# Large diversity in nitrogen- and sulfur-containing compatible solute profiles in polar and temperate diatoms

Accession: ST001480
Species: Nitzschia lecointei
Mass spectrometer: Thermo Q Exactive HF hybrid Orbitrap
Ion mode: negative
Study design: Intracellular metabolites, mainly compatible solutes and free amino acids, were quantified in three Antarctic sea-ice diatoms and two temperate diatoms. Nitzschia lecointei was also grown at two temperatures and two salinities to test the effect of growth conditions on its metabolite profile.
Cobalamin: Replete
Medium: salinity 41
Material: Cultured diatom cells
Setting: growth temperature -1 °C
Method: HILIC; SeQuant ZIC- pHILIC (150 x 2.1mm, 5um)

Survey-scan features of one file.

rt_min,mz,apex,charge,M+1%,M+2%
0.08,112.039,7.1e5,-,-,-
0.08,165.041,6.7e5,-,-,-
0.08,115.920,6.3e5,-,-,-
0.08,164.082,5.2e5,-,-,-
0.08,124.014,4.7e5,-,-,-
0.08,121.028,4.4e5,-,-,-
0.08,141.019,4.3e5,-,-,-
0.08,126.019,4.1e5,-,-,-
0.08,73.016,3.9e5,-,-,-
0.08,148.014,3.0e5,-,-,-
0.08,139.998,1.7e5,-,-,-
0.08,135.043,1.5e5,-,-,-
0.08,151.038,1.5e5,-,-,-
0.10,88.003,7.3e5,-,-,-
0.10,101.023,7.3e5,-,-,-
0.10,112.003,7.2e5,-,-,-
0.10,93.033,6.5e5,-,-,-
0.10,61.017,6.2e5,-,-,-
0.10,99.008,5.8e5,-,-,-
0.10,111.008,5.0e5,-,-,-
0.10,87.044,4.5e5,-,-,-
0.10,92.049,4.2e5,-,-,-
0.10,89.023,3.3e5,-,-,-
0.10,146.024,3.2e5,-,-,-
0.10,123.008,3.1e5,-,-,-
0.10,98.955,3.0e5,-,-,-
0.10,138.019,2.9e5,-,-,-
0.10,128.034,2.8e5,-,-,-
0.10,113.023,2.7e5,-,-,-
0.10,115.039,2.6e5,-,-,-
0.10,139.003,2.5e5,-,-,-
0.10,228.070,2.5e5,-,-,-
0.10,125.023,2.0e5,-,-,-
0.10,83.013,1.7e5,-,-,-
0.10,127.003,1.6e5,-,-,-
0.10,129.055,1.6e5,-,-,-
0.10,172.007,1.5e5,-,-,-
0.10,99.044,9.1e4,-,-,-
0.10,219.175,8.0e4,-,-,-
0.16,164.035,1.5e5,-,-,-
0.16,227.201,1.1e5,-,-,-
0.16,157.012,8.4e4,-,-,-
0.16,169.098,7.9e4,-,-,-
0.18,60.869,3.4e5,-,-,-
0.18,61.027,2.2e5,-,-,-
0.18,293.176,1.3e5,-,-,-
0.19,277.145,1.7e5,-,-,-
0.21,60.983,5.3e5,-,-,-
0.22,60.967,7.4e5,-,-,-
0.22,227.516,1.6e5,-,-,-
0.24,61.017,4.4e5,-,-,-
0.24,60.978,2.7e5,-,-,-
0.26,61.027,2.3e5,-,-,-
0.27,100.984,1.5e5,-,-,-
0.27,137.035,7.9e4,-,-,-
0.29,195.905,1.6e5,-,-,-
0.29,60.973,1.5e5,-,-,-
0.30,99.008,1.4e5,-,-,-
0.30,272.884,1.0e5,-,-,-
0.32,61.002,3.7e5,-,-,-
0.33,138.910,1.9e5,-,-,-
0.35,120.056,6.3e5,-,-,-
0.35,105.045,5.0e5,-,-,-
0.35,121.051,4.3e5,-,-,-
0.35,145.051,4.2e5,-,-,-
0.35,133.051,3.8e5,-,-,-
0.35,131.035,3.7e5,-,-,-
0.35,148.051,3.6e5,-,-,-
0.35,147.067,3.0e5,-,-,-
0.35,163.062,2.6e5,-,-,-
0.35,60.979,2.3e5,-,-,-
0.35,107.024,2.2e5,-,-,-
0.35,124.051,1.9e5,-,-,-
0.35,227.201,1.1e5,-,-,-
0.35,175.062,9.8e4,-,-,-
0.38,227.505,1.9e5,-,-,-
0.38,217.854,9.7e4,-,-,-
0.41,194.905,7.5e5,-,-,-
0.43,60.967,6.6e5,-,-,-
0.45,157.051,1.3e5,-,-,-
0.45,122.035,9.7e4,-,-,-
0.46,97.040,8.6e4,-,-,-
0.48,82.040,6.2e5,-,-,-
0.48,150.066,2.3e5,-,-,-
0.48,138.066,1.5e5,-,-,-
0.48,159.067,1.5e5,-,-,-
0.48,111.019,1.5e5,-,-,-
0.48,89.023,9.9e4,-,-,-
0.51,65.997,1.9e5,-,-,-
0.51,96.056,1.2e5,-,-,-
0.53,61.027,3.3e5,-,-,-
0.53,171.067,2.1e5,-,-,-
0.53,60.974,1.9e5,-,-,-
0.53,201.906,1.3e5,-,-,-
0.53,162.066,1.1e5,-,-,-
0.57,61.115,5.6e5,-,-,-
0.57,60.869,5.3e5,-,-,-
0.61,60.979,2.6e5,-,-,-
0.64,227.498,2.0e5,-,-,-
0.65,213.074,3.6e5,-,-,-
0.67,61.010,1.5e5,-,-,-
0.68,72.992,1.7e5,-,-,-
0.68,227.201,1.3e5,-,-,-
0.70,105.045,5.3e5,-,-,-
0.70,60.980,4.8e5,-,-,-
0.70,120.056,4.7e5,-,-,-
0.70,145.051,3.7e5,-,-,-
0.70,121.051,3.6e5,-,-,-
0.70,123.055,3.0e5,-,-,-
0.70,130.040,2.8e5,-,-,-
0.70,133.051,2.2e5,-,-,-
0.70,101.023,1.2e5,-,-,-
0.70,89.023,1.0e5,-,-,-
0.71,60.978,1.9e5,-,-,-
0.73,227.492,1.9e5,-,-,-
0.73,65.997,1.7e5,-,-,-
0.74,201.906,1.3e5,-,-,-
0.76,283.637,1.4e5,-,-,-
0.76,293.177,1.1e5,-,-,-
0.78,61.005,2.0e5,-,-,-
0.79,206.163,1.4e5,-,-,-
0.79,138.910,1.3e5,-,-,-
0.79,167.057,9.4e4,-,-,-
0.82,214.080,3.5e5,-,-,-
0.82,61.986,1.6e5,-,-,-
0.86,61.115,4.8e5,-,-,-
0.89,61.017,2.9e5,-,-,-
0.89,227.488,2.0e5,-,-,-
0.89,61.010,1.5e5,-,-,-
0.89,111.019,9.9e4,-,-,-
0.90,60.947,3.8e5,-,-,-
0.92,124.051,1.1e5,-,-,-
0.94,277.145,9.2e4,-,-,-
0.95,60.967,3.8e5,-,-,-
0.98,60.967,6.7e5,-,-,-
0.98,61.017,5.7e5,-,-,-
1.01,164.035,1.7e5,-,-,-
1.01,89.023,1.1e5,-,-,-
1.04,68.013,2.3e5,-,-,-
1.04,87.008,1.2e5,-,-,-
1.04,239.140,1.2e5,-,-,-
1.09,60.973,2.1e5,-,-,-
1.09,138.910,1.2e5,-,-,-
1.12,61.027,2.8e5,-,-,-
1.12,227.482,2.3e5,-,-,-
1.15,91.029,7.4e5,-,-,-
1.15,76.969,6.0e5,-,-,-
1.15,92.024,5.8e5,-,-,-
1.15,132.056,5.2e5,-,-,-
1.15,145.051,4.8e5,-,-,-
1.15,82.029,3.9e5,-,-,-
1.15,136.051,3.7e5,-,-,-
1.15,105.045,2.9e5,-,-,-
1.15,134.035,2.7e5,-,-,-
1.15,150.066,2.2e5,-,-,-
1.15,148.051,1.9e5,-,-,-
1.15,107.024,1.8e5,-,-,-
1.17,60.957,2.8e5,-,-,-
1.20,136.891,1.0e5,-,-,-
1.22,60.979,2.0e5,-,-,-
1.22,206.163,1.6e5,-,-,-
1.22,72.992,1.1e5,-,-,-
1.25,227.477,2.0e5,-,-,-
1.25,146.024,1.4e5,-,-,-
1.25,169.098,1.4e5,-,-,-
1.25,89.023,1.0e5,-,-,-
1.28,100.984,1.4e5,-,-,-
1.30,107.035,7.4e5,-,-,-
1.30,60.957,3.1e5,-,-,-
1.30,120.056,2.8e5,-,-,-
1.30,171.067,1.8e5,-,-,-
1.31,61.017,3.4e5,-,-,-
1.34,118.926,1.6e5,-,-,-
1.34,293.176,1.0e5,-,-,-
1.37,84.008,1.7e5,-,-,-
1.39,61.027,3.3e5,-,-,-
1.41,87.008,1.1e5,-,-,-
1.42,92.024,5.9e5,-,-,-
1.42,68.013,4.9e5,-,-,-
1.42,121.051,4.6e5,-,-,-
1.42,145.051,4.5e5,-,-,-
1.42,131.035,3.5e5,-,-,-
1.42,105.045,3.4e5,-,-,-
1.42,134.035,3.4e5,-,-,-
1.42,130.040,3.3e5,-,-,-
1.42,111.055,3.2e5,-,-,-
1.42,148.051,3.1e5,-,-,-
1.42,99.019,3.1e5,-,-,-
1.42,123.055,2.8e5,-,-,-
1.42,65.997,2.7e5,-,-,-
1.42,95.024,2.6e5,-,-,-
1.42,138.066,2.6e5,-,-,-
1.42,163.062,2.6e5,-,-,-
1.42,74.024,2.5e5,-,-,-
1.42,122.035,1.9e5,-,-,-
1.42,97.040,1.6e5,-,-,-
1.44,150.066,1.8e5,-,-,-
1.44,114.019,1.6e5,-,-,-
1.45,168.050,9.3e4,-,-,-
1.48,82.029,4.3e5,-,-,-
